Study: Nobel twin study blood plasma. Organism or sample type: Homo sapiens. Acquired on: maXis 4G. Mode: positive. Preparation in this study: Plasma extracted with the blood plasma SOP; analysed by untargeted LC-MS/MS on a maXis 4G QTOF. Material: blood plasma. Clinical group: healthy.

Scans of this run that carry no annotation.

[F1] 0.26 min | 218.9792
ProductMz | I(rel)
80.931 | 20
82.905 | 10
82.926 | 87
85.011 | 24
90.032 | 14
90.958 | 57
104.084 | 10
144.068 | 7
149.994 | 13
159.029 | 8
160.000 | 43
162.013 | 100
173.975 | 7
176.832 | 13
177.023 | 10
203.006 | 28
218.976 | 24

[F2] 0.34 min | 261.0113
ProductMz | I(rel)
80.947 | 100
82.943 | 21
86.097 | 5
90.974 | 3
116.073 | 3
132.103 | 10
135.001 | 7
140.888 | 2
142.901 | 2
143.017 | 2
143.030 | 2
147.078 | 2
154.046 | 2
172.037 | 2
186.075 | 2
203.053 | 71
213.009 | 5
216.123 | 3
221.055 | 2
242.911 | 2
244.120 | 3
259.128 | 2

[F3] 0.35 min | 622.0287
ProductMz | I(rel)
135.002 | 4
149.020 | 5
167.936 | 3
191.039 | 3
203.055 | 7
204.974 | 3
210.050 | 4
212.914 | 3
227.926 | 4
228.909 | 3
245.937 | 4
269.935 | 3
287.949 | 3
331.950 | 2
413.971 | 2
415.970 | 4
455.988 | 3
475.993 | 2
477.995 | 4
540.000 | 11
558.014 | 3
622.029 | 100

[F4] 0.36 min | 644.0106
ProductMz | I(rel)
96.921 | 3
149.019 | 5
150.979 | 3
162.050 | 4
164.921 | 7
176.065 | 16
203.056 | 5
210.060 | 6
226.043 | 4
233.966 | 3
234.977 | 9
260.928 | 3
280.092 | 4
280.841 | 5
284.825 | 5
288.051 | 3
328.915 | 4
332.949 | 3
348.917 | 5
415.891 | 3
447.028 | 4
644.010 | 100

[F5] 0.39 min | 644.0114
ProductMz | I(rel)
80.946 | 3
135.004 | 5
138.905 | 2
164.916 | 8
176.066 | 3
194.020 | 2
203.053 | 14
204.051 | 3
226.044 | 7
234.975 | 3
240.913 | 2
244.941 | 3
252.849 | 3
291.924 | 4
367.115 | 3
373.907 | 3
412.881 | 3
473.081 | 3
496.071 | 5
502.848 | 3
604.987 | 3
644.013 | 100

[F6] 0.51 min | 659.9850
ProductMz | I(rel)
161.019 | 15
164.918 | 16
176.065 | 14
177.066 | 28
203.054 | 100
226.043 | 17
249.061 | 35
258.057 | 15
272.839 | 15
306.851 | 25
314.780 | 14
318.982 | 16
349.890 | 16
360.979 | 19
446.904 | 17
460.673 | 17
506.828 | 17
537.022 | 18
546.920 | 21
561.124 | 24
565.208 | 17
565.950 | 24

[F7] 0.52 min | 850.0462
ProductMz | I(rel)
86.098 | 11
130.049 | 10
140.903 | 8
175.987 | 8
187.055 | 9
195.998 | 10
233.060 | 12
245.938 | 11
280.084 | 10
316.794 | 9
316.926 | 19
319.992 | 9
358.026 | 9
435.034 | 10
440.918 | 9
538.863 | 11
675.944 | 9
718.721 | 10
808.006 | 100
808.959 | 14
809.010 | 13
850.055 | 18

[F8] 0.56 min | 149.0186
ProductMz | I(rel)
75.943 | 8
80.947 | 9
82.943 | 12
84.043 | 13
84.958 | 26
85.046 | 24
85.082 | 11
102.091 | 12
104.052 | 13
107.044 | 15
116.971 | 20
131.003 | 10
131.051 | 23
133.031 | 12
133.103 | 16
135.029 | 15
147.041 | 8
149.020 | 100

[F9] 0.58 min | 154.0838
ProductMz | I(rel)
93.034 | 16
108.026 | 12
108.047 | 11
108.913 | 7
110.033 | 12
110.070 | 17
114.010 | 9
126.089 | 4
150.972 | 13
154.086 | 100

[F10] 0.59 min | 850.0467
ProductMz | I(rel)
176.062 | 9
184.963 | 10
227.929 | 29
249.057 | 12
255.947 | 9
316.106 | 10
340.920 | 11
388.008 | 10
401.077 | 9
419.071 | 10
471.075 | 9
488.093 | 9
498.899 | 10
523.146 | 10
539.003 | 11
543.971 | 12
555.982 | 12
583.974 | 9
675.986 | 21
676.995 | 9
807.997 | 100
809.008 | 16

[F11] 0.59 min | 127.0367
ProductMz | I(rel)
84.960 | 38
85.065 | 18
102.967 | 13
109.062 | 14
123.045 | 8
127.036 | 100

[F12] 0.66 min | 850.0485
ProductMz | I(rel)
162.963 | 10
201.036 | 9
203.050 | 16
226.916 | 12
227.925 | 14
243.942 | 12
246.914 | 10
306.770 | 10
326.994 | 10
394.045 | 12
395.786 | 10
413.841 | 11
448.951 | 9
531.012 | 11
563.020 | 10
672.074 | 10
703.635 | 11
718.462 | 9
804.986 | 9
808.003 | 100
809.000 | 41
833.730 | 9

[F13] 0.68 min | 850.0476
ProductMz | I(rel)
153.986 | 10
174.015 | 11
191.034 | 12
212.915 | 11
227.928 | 12
236.961 | 13
246.921 | 12
247.930 | 11
298.096 | 11
434.776 | 12
441.984 | 12
446.061 | 14
498.720 | 11
508.940 | 11
569.776 | 19
616.080 | 17
668.635 | 11
672.533 | 14
807.944 | 23
808.005 | 100
809.008 | 19
809.874 | 12

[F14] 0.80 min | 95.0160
ProductMz | I(rel)
94.974 | 10
95.016 | 100

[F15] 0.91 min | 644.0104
ProductMz | I(rel)
222.951 | 9
280.821 | 7
294.873 | 9
306.848 | 10
320.956 | 7
337.805 | 10
346.902 | 7
353.986 | 9
361.124 | 8
377.070 | 9
398.118 | 9
427.105 | 6
484.086 | 8
495.193 | 9
499.015 | 7
514.900 | 12
525.274 | 13
545.965 | 7
550.528 | 11
552.104 | 7
585.131 | 7
644.011 | 100

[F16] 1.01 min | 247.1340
ProductMz | I(rel)
84.959 | 41
120.083 | 31
125.985 | 16
143.004 | 14
145.930 | 15
146.057 | 45
147.972 | 13
152.115 | 21
152.973 | 21
159.967 | 15
159.993 | 14
161.977 | 14
165.007 | 15
185.121 | 14
185.974 | 16
188.070 | 100
189.147 | 18
219.017 | 15
222.994 | 16
224.958 | 13
229.224 | 16
231.105 | 16

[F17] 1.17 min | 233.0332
ProductMz | I(rel)
84.959 | 100
100.986 | 11
116.967 | 14
125.984 | 26
128.950 | 33
128.986 | 15
129.989 | 14
143.998 | 36
145.017 | 24
161.014 | 18
163.023 | 21
165.059 | 19
183.018 | 12
183.908 | 19
186.115 | 12
187.033 | 19
188.956 | 12
189.044 | 11
207.039 | 13
210.998 | 14
215.042 | 12
233.035 | 12

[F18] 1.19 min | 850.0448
ProductMz | I(rel)
82.947 | 10
210.049 | 13
243.939 | 13
267.995 | 13
326.011 | 12
383.942 | 10
431.948 | 12
453.977 | 14
475.964 | 11
478.947 | 10
507.522 | 13
514.859 | 11
563.922 | 13
563.972 | 12
564.953 | 14
652.331 | 14
655.973 | 12
680.994 | 13
739.954 | 16
807.928 | 13
808.011 | 100
808.997 | 32

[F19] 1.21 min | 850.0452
ProductMz | I(rel)
188.071 | 8
203.049 | 9
210.049 | 10
221.066 | 8
225.931 | 8
227.928 | 9
276.998 | 8
299.927 | 11
397.069 | 7
409.938 | 8
422.492 | 8
432.962 | 10
479.479 | 10
563.957 | 13
582.998 | 8
602.889 | 7
675.981 | 9
684.784 | 9
808.000 | 100
808.988 | 16
810.004 | 9
850.040 | 16

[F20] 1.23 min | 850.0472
ProductMz | I(rel)
124.017 | 17
186.035 | 15
209.790 | 17
213.054 | 18
227.074 | 18
232.926 | 19
260.131 | 23
266.927 | 18
308.186 | 24
359.949 | 28
396.878 | 20
402.731 | 20
413.174 | 16
470.938 | 15
482.345 | 17
625.016 | 16
654.014 | 15
768.140 | 15
807.996 | 100
808.996 | 32
810.016 | 18
850.039 | 38

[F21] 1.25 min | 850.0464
ProductMz | I(rel)
167.938 | 12
175.043 | 12
185.952 | 14
210.052 | 17
227.929 | 9
245.931 | 18
319.934 | 11
322.016 | 10
323.984 | 10
371.040 | 12
454.799 | 11
512.965 | 10
583.990 | 10
593.304 | 14
602.759 | 9
637.984 | 13
638.850 | 10
653.436 | 16
672.038 | 12
807.998 | 100
809.001 | 50
829.646 | 11

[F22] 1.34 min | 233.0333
ProductMz | I(rel)
84.959 | 100
86.966 | 22
100.989 | 14
108.961 | 12
115.009 | 13
125.987 | 33
141.959 | 12
143.996 | 33
144.960 | 24
163.028 | 34
165.005 | 12
174.994 | 19
181.037 | 40
182.042 | 24
192.997 | 12
197.149 | 14
207.006 | 15
208.972 | 26
209.089 | 13
223.057 | 22
224.056 | 12
233.034 | 17

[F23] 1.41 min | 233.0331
ProductMz | I(rel)
84.959 | 100
86.068 | 7
106.965 | 7
125.991 | 13
128.983 | 7
143.997 | 36
144.962 | 7
146.985 | 7
159.049 | 8
163.023 | 11
170.976 | 9
172.975 | 10
177.048 | 7
179.984 | 9
180.983 | 7
189.034 | 6
189.955 | 7
190.979 | 8
207.029 | 11
208.976 | 11
222.989 | 7
223.045 | 6

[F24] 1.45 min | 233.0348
ProductMz | I(rel)
83.087 | 17
84.959 | 100
125.985 | 22
126.989 | 12
128.988 | 33
132.957 | 14
133.966 | 19
141.976 | 14
142.003 | 12
143.013 | 16
143.994 | 19
144.957 | 18
145.959 | 13
154.017 | 13
162.968 | 17
163.027 | 28
174.991 | 17
180.997 | 17
182.975 | 13
188.070 | 13
193.004 | 33
208.979 | 20

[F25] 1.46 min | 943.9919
ProductMz | I(rel)
175.035 | 6
271.991 | 9
343.958 | 6
350.980 | 7
370.843 | 6
420.786 | 5
424.921 | 5
436.970 | 11
471.925 | 5
506.901 | 6
622.048 | 6
622.082 | 5
625.929 | 5
671.964 | 5
786.307 | 5
787.832 | 5
807.591 | 8
834.921 | 8
844.712 | 5
845.968 | 8
893.880 | 8
943.987 | 100

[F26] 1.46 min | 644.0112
ProductMz | I(rel)
185.045 | 10
204.854 | 8
209.031 | 8
209.121 | 13
244.049 | 13
280.939 | 11
317.972 | 11
324.910 | 13
330.000 | 13
360.978 | 8
373.147 | 7
403.057 | 13
449.941 | 12
456.835 | 16
472.912 | 8
483.966 | 8
494.957 | 11
535.883 | 9
541.963 | 9
617.878 | 8
635.323 | 8
644.013 | 100

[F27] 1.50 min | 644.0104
ProductMz | I(rel)
135.000 | 11
227.890 | 6
298.896 | 8
305.993 | 6
363.908 | 9
391.044 | 6
402.864 | 7
407.058 | 7
480.920 | 7
502.025 | 5
513.019 | 8
518.848 | 6
521.894 | 9
523.929 | 7
548.908 | 9
559.161 | 6
562.208 | 8
582.965 | 8
611.027 | 8
611.374 | 8
613.189 | 8
644.012 | 100

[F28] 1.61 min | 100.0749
ProductMz | I(rel)
83.087 | 17
97.032 | 20
100.075 | 100

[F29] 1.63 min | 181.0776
ProductMz | I(rel)
83.047 | 14
89.939 | 11
90.948 | 11
95.973 | 17
97.969 | 81
111.969 | 8
113.961 | 25
113.981 | 11
117.958 | 8
121.036 | 7
130.967 | 10
139.814 | 8
139.962 | 23
141.958 | 81
148.976 | 8
157.975 | 29
159.969 | 100
164.104 | 12
165.091 | 13
170.075 | 10
181.074 | 45

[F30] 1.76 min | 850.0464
ProductMz | I(rel)
146.971 | 8
225.953 | 8
236.963 | 14
239.075 | 8
244.927 | 10
245.939 | 14
246.031 | 10
247.783 | 11
254.976 | 12
297.937 | 12
359.151 | 12
411.001 | 8
449.791 | 13
465.024 | 8
470.776 | 9
532.932 | 9
543.962 | 9
705.275 | 10
766.972 | 9
808.003 | 100
809.014 | 22
850.058 | 27
